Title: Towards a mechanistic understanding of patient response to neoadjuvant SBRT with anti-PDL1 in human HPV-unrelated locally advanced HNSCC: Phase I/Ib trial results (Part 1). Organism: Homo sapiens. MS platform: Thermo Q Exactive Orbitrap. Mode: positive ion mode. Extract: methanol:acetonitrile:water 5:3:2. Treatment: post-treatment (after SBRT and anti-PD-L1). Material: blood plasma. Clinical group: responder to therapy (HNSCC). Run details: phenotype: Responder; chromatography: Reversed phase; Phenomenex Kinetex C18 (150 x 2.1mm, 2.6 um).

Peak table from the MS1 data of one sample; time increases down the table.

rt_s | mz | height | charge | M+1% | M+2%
120 | 143.107 | 4.1e4 | - | - | -
120 | 123.081 | 3.8e4 | - | - | -
120 | 272.258 | 3.8e4 | - | - | -
120 | 678.470 | 3.1e4 | - | - | -
120 | 241.074 | 3.1e4 | - | - | -
120 | 317.196 | 3.0e4 | - | - | -
120 | 371.316 | 2.9e4 | - | - | -
120 | 111.044 | 2.9e4 | - | - | -
120 | 188.128 | 2.4e4 | - | - | -
120 | 200.201 | 1.9e4 | - | - | -
120 | 756.553 | 2.4e5 | - | - | -
120 | 144.982 | 2.4e5 | - | - | -
120 | 344.279 | 2.3e5 | 1 | 30 | -
120 | 356.279 | 2.0e5 | 1 | 19 | -
120 | 834.599 | 1.8e5 | - | - | -
120 | 480.344 | 1.7e5 | - | - | -
120 | 811.667 | 1.6e5 | 1 | 57 | -
120 | 230.248 | 1.6e5 | 1 | 16 | -
120 | 800.614 | 1.4e5 | 1 | 42 | -
120 | 766.573 | 1.4e5 | 1 | 55 | -
120 | 368.279 | 1.3e5 | - | - | -
120 | 223.096 | 1.3e5 | - | - | -
120 | 254.248 | 1.2e5 | - | - | -
120 | 768.588 | 1.2e5 | 1 | 39 | -
120 | 331.248 | 1.1e5 | - | - | -
120 | 794.604 | 1.0e5 | 1 | 54 | -
120 | 277.128 | 1.0e5 | - | - | -
120 | 181.086 | 9.6e4 | - | - | -
120 | 352.291 | 9.6e4 | 2 | 44 | -
120 | 322.186 | 9.2e4 | - | - | -
120 | 295.226 | 9.1e4 | - | - | -
120 | 83.041 | 9.1e4 | - | - | -
120 | 296.258 | 8.2e4 | - | - | -
120 | 534.295 | 7.9e4 | - | - | -
120 | 526.293 | 7.2e4 | - | - | -
120 | 163.112 | 7.1e4 | - | - | -
120 | 195.138 | 7.0e4 | - | - | -
120 | 386.290 | 6.5e4 | - | - | -
120 | 792.589 | 6.5e4 | 1 | 57 | -
120 | 772.583 | 6.3e4 | 1 | 58 | -
120 | 706.537 | 6.2e4 | - | - | -
120 | 200.237 | 5.6e4 | - | - | -
120 | 217.104 | 5.6e4 | - | - | -
120 | 197.153 | 5.1e4 | - | - | -
120 | 313.237 | 4.6e4 | - | - | -
120 | 83.487 | 4.4e4 | - | - | -
120 | 242.284 | 4.2e4 | - | - | -
120 | 213.148 | 4.1e4 | - | - | -
120 | 215.164 | 4.0e4 | - | - | -
120 | 108.081 | 3.8e4 | - | - | -
120 | 235.133 | 3.8e4 | - | - | -
120 | 290.269 | 3.7e4 | - | - | -
120 | 157.050 | 3.7e4 | - | - | -
120 | 814.629 | 3.3e4 | - | - | -
120 | 805.554 | 3.1e4 | - | - | -
120 | 173.078 | 3.0e4 | - | - | -
120 | 356.293 | 3.0e4 | - | - | -
120 | 139.075 | 3.0e4 | - | - | -
120 | 185.154 | 2.9e4 | - | - | -
120 | 278.248 | 2.9e4 | - | - | -
120 | 170.081 | 2.9e4 | - | - | -
120 | 772.619 | 2.9e4 | - | - | -
120 | 107.086 | 2.8e4 | - | - | -
120 | 448.306 | 2.6e4 | - | - | -
120 | 181.159 | 2.5e4 | - | - | -
120 | 279.232 | 2.4e4 | - | - | -
120 | 96.045 | 2.4e4 | - | - | -
120 | 134.060 | 2.4e4 | - | - | -
120 | 157.122 | 2.4e4 | - | - | -
120 | 183.149 | 2.2e4 | - | - | -
120 | 727.573 | 2.0e4 | - | - | -
120 | 83.082 | 1.3e5 | - | - | -
120 | 458.347 | 6.1e4 | 1 | 44 | -
120 | 197.165 | 4.4e4 | - | - | -
120 | 81.018 | 3.1e4 | - | - | -
120 | 297.262 | 2.8e4 | - | - | -
120 | 94.066 | 2.1e4 | - | - | -
120 | 125.082 | 1.9e4 | - | - | -
120 | 190.050 | 1.8e4 | - | - | -
121 | 214.253 | 6.0e4 | - | - | -
122 | 454.292 | 1.2e5 | 1 | 27 | -
122 | 246.152 | 1.2e5 | 1 | 13 | -
122 | 163.075 | 5.0e4 | - | - | -
122 | 211.169 | 4.9e4 | - | - | -
122 | 193.159 | 4.4e4 | - | - | -
122 | 229.180 | 3.4e4 | - | - | -
122 | 136.022 | 2.9e4 | - | - | -
122 | 175.148 | 2.9e4 | - | - | -
122 | 813.618 | 2.8e4 | - | - | -
122 | 338.341 | 2.8e4 | - | - | -
122 | 255.251 | 2.5e4 | - | - | -
122 | 747.608 | 2.5e4 | - | - | -
122 | 174.149 | 2.5e4 | - | - | -
122 | 294.243 | 2.2e4 | - | - | -
122 | 535.298 | 2.2e4 | - | - | -
122 | 341.251 | 2.2e4 | - | - | -
122 | 140.070 | 2.2e4 | - | - | -
122 | 129.139 | 2.1e4 | - | - | -
122 | 239.128 | 2.0e4 | - | - | -
122 | 322.259 | 1.8e4 | - | - | -
